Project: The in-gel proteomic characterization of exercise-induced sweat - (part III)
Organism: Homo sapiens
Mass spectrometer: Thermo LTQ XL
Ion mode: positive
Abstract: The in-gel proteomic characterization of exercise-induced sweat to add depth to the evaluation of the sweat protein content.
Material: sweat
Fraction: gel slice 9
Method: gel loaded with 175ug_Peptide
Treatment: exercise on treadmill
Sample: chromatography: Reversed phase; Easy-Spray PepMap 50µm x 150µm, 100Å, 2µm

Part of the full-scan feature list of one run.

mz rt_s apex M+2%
415.037 2480 7.0e3 -
699.346 2480 6.9e3 -
1177.583 2480 2.2e3 -
541.225 2509 2.7e3 -
359.171 2518 6.5e3 -
952.535 2518 5.0e3 -
515.330 2518 4.0e3 -
815.397 2518 3.0e3 -
715.446 2527 5.6e3 -
596.791 2527 4.9e3 -
444.209 2527 4.2e3 -
861.913 2537 8.4e3 -
831.439 2537 5.6e3 -
657.235 2537 4.4e3 -
601.348 2537 3.9e3 -
526.251 2537 3.3e3 -
714.458 2537 3.0e3 -
515.282 2565 7.1e3 -
354.984 2565 4.2e3 -
608.340 2574 2.5e3 -
1181.607 2593 3.1e3 -
1280.414 2603 7.7e3 -
605.806 2603 3.9e3 -
1171.633 2603 2.2e3 -
1203.911 2612 6.7e3 -
357.177 2612 2.5e3 -
1131.181 2622 5.0e3 -
995.497 2627 4.0e3 -
1131.039 2637 6.2e3 -
357.067 2637 4.6e3 -
359.170 2637 3.1e3 -
1064.506 2646 7.6e3 -
419.995 2646 2.9e3 -
369.177 2646 2.8e3 -
1116.110 2681 3.5e3 -
1133.608 2700 4.9e3 -
1129.252 2709 9.0e3 -
1153.797 2709 8.9e3 -
393.298 2709 6.9e3 -
373.281 2709 4.3e3 -
1118.086 2783 8.8e3 -
793.951 2801 9.0e3 -
1247.644 2829 7.5e3 -
1038.556 2839 7.9e3 -
1073.556 2858 7.9e3 -
1002.038 2868 8.4e3 -
1549.734 2868 6.9e3 -
752.503 2877 8.5e3 -
1032.555 2877 7.0e3 -
711.842 2877 6.9e3 -
1014.530 2877 6.8e3 -
1184.664 2905 7.0e3 -
640.422 2905 6.1e3 -
376.899 2905 5.7e3 -
1197.618 2915 9.0e3 -
1122.379 2915 7.5e3 -
1070.316 2915 7.3e3 -
1422.680 2915 7.0e3 -
1063.813 2915 6.8e3 -
1196.639 2925 7.9e3 -
1396.721 2925 6.9e3 -
1022.541 2925 4.7e3 -
1105.558 2934 9.1e3 -
1252.006 2934 8.2e3 -
1064.156 2944 5.3e3 -
413.167 2944 4.4e3 -
1115.375 2963 7.9e3 -
1329.942 2963 4.4e3 -
934.486 2963 4.0e3 -
1138.240 2973 5.2e3 -
366.140 2973 3.2e3 -
1243.144 2982 8.6e3 -
1186.628 2982 4.0e3 -
1208.131 2991 5.9e3 -
1064.554 3011 3.2e3 -
1309.192 3020 2.8e3 -
388.317 3030 4.9e3 -
365.194 3039 2.1e3 -
461.251 3072 7.4e3 -
1145.030 3106 3.3e3 -
489.056 3106 2.0e3 -
816.508 3113 4.9e3 -
1159.047 3113 4.7e3 -
933.485 3113 2.4e3 -
386.169 3119 2.2e3 -
413.266 3120 3.1e3 -
1119.381 3123 2.8e3 -
416.036 3123 1.8e3 -
1110.588 3126 4.1e3 -
489.278 3126 2.0e3 -
924.484 3132 3.6e3 -
590.326 3132 2.8e3 -
370.882 3132 2.4e3 -
383.265 3132 2.2e3 -
666.285 3135 2.6e3 -
419.995 3135 2.0e3 -
364.138 3139 2.6e3 -
418.113 3140 6.4e3 -
927.988 3140 4.0e3 -
458.188 3140 1.9e3 -
